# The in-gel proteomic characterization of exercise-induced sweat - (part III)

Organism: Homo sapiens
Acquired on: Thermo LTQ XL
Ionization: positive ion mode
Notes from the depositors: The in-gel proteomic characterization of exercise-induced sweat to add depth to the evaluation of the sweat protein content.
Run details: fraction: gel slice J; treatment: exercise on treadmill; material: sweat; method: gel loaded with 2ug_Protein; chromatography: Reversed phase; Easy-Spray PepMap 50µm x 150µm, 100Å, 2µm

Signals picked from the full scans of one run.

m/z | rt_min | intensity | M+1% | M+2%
1269.229 | 37.62 | 6.4e5 | 104 | -
931.457 | 37.62 | 5.5e5 | 85 | -
626.317 | 37.62 | 4.9e5 | - | -
504.790 | 37.69 | 6.6e5 | - | -
1014.993 | 37.69 | 4.8e5 | 142 | -
1256.501 | 37.75 | 5.1e5 | - | -
1201.822 | 37.75 | 4.6e5 | - | -
638.841 | 37.82 | 1.3e6 | 75 | -
1274.836 | 37.82 | 5.2e5 | - | -
786.410 | 37.82 | 5.1e5 | - | -
593.259 | 37.89 | 4.5e6 | 86 | -
889.386 | 37.89 | 4.1e6 | 86 | -
587.590 | 37.89 | 7.0e5 | - | -
623.796 | 37.89 | 5.2e5 | 57 | -
719.327 | 37.89 | 5.1e5 | - | -
657.232 | 37.96 | 1.8e6 | 30 | -
1809.709 | 37.96 | 1.7e6 | 160 | -
1206.809 | 37.96 | 1.5e6 | 229 | -
1831.224 | 37.96 | 7.3e5 | - | -
512.195 | 37.96 | 6.9e5 | 24 | -
1830.725 | 37.96 | 6.8e5 | 70 | -
366.138 | 38.04 | 2.3e6 | 12 | -
1736.680 | 38.04 | 1.7e6 | 166 | -
964.261 | 38.04 | 1.6e6 | - | -
964.461 | 38.04 | 1.4e6 | - | -
1158.122 | 38.04 | 1.3e6 | 204 | -
1205.075 | 38.04 | 1.1e6 | - | -
945.825 | 38.04 | 9.5e5 | - | -
1172.133 | 38.04 | 7.5e5 | 30 | -
1205.577 | 38.04 | 7.2e5 | - | -
1172.468 | 38.04 | 6.8e5 | 110 | -
1758.193 | 38.04 | 6.5e5 | - | -
1778.209 | 38.04 | 5.6e5 | 56 | -
1204.824 | 38.04 | 5.4e5 | 103 | -
1758.697 | 38.04 | 4.4e5 | - | -
407.165 | 38.04 | 4.4e5 | - | -
1778.703 | 38.04 | 4.4e5 | - | -
964.661 | 38.14 | 1.1e6 | - | -
939.159 | 38.23 | 1.7e7 | 152 | -
704.871 | 38.23 | 9.8e6 | 45 | -
705.121 | 38.23 | 9.2e6 | - | -
960.017 | 38.23 | 1.6e6 | 96 | -
897.440 | 38.23 | 1.4e6 | 39 | 11
1069.524 | 38.23 | 1.3e6 | 56 | -
950.816 | 38.23 | 1.2e6 | 150 | -
499.747 | 38.23 | 9.3e5 | 39 | -
1408.234 | 38.23 | 8.9e5 | 186 | -
732.381 | 38.23 | 8.5e5 | - | -
713.865 | 38.23 | 8.3e5 | - | -
713.614 | 38.23 | 6.6e5 | - | -
449.223 | 38.23 | 5.7e5 | - | -
490.742 | 38.23 | 5.5e5 | - | -
949.495 | 38.23 | 4.7e5 | - | -
825.944 | 38.23 | 4.6e5 | - | -
704.620 | 38.33 | 6.4e6 | 31 | -
798.371 | 38.33 | 2.4e6 | 43 | -
824.441 | 38.33 | 2.1e6 | 86 | -
767.899 | 38.33 | 1.5e6 | 95 | -
873.976 | 38.33 | 1.3e6 | 105 | -
584.799 | 38.33 | 1.0e6 | 63 | -
964.061 | 38.33 | 1.0e6 | 44 | -
669.329 | 38.33 | 9.0e5 | - | -
535.265 | 38.33 | 7.8e5 | 56 | -
964.861 | 38.33 | 6.4e5 | - | -
641.340 | 38.33 | 5.3e5 | 70 | -
1168.592 | 38.33 | 5.3e5 | - | -
676.859 | 38.33 | 4.7e5 | 62 | -
700.369 | 38.33 | 4.6e5 | 57 | -
943.830 | 38.41 | 5.7e5 | 136 | -
708.375 | 38.50 | 4.8e5 | - | -
646.824 | 38.60 | 8.4e5 | - | -
684.335 | 38.77 | 1.2e7 | 52 | -
684.084 | 38.77 | 8.2e6 | 125 | -
697.745 | 38.77 | 1.7e6 | - | -
911.776 | 38.77 | 1.5e6 | 158 | -
697.945 | 38.77 | 1.2e6 | - | -
697.545 | 38.77 | 1.2e6 | - | -
912.778 | 38.77 | 1.0e6 | - | -
783.427 | 38.77 | 1.0e6 | 44 | -
871.930 | 38.77 | 1.0e6 | - | -
871.679 | 38.77 | 8.8e5 | 87 | -
571.275 | 38.77 | 7.6e5 | - | -
698.145 | 38.77 | 6.9e5 | - | -
697.344 | 38.77 | 6.8e5 | - | -
882.497 | 38.77 | 5.7e5 | - | -
913.112 | 38.77 | 5.6e5 | - | -
820.068 | 38.77 | 5.6e5 | 154 | -
871.428 | 38.85 | 5.5e5 | 88 | -
738.719 | 38.93 | 7.7e5 | - | -
687.838 | 38.93 | 5.8e5 | 45 | -
688.089 | 38.93 | 5.0e5 | 56 | -
739.052 | 38.93 | 4.7e5 | - | -
760.406 | 39.04 | 1.4e6 | 40 | -
793.409 | 39.04 | 6.6e5 | 84 | -
831.939 | 39.14 | 3.3e6 | 66 | -
832.190 | 39.14 | 3.1e6 | - | -
827.684 | 39.14 | 5.2e5 | - | -
835.443 | 39.22 | 5.1e6 | 65 | -
835.192 | 39.22 | 3.4e6 | 148 | -
1008.541 | 39.22 | 7.1e5 | 88 | -
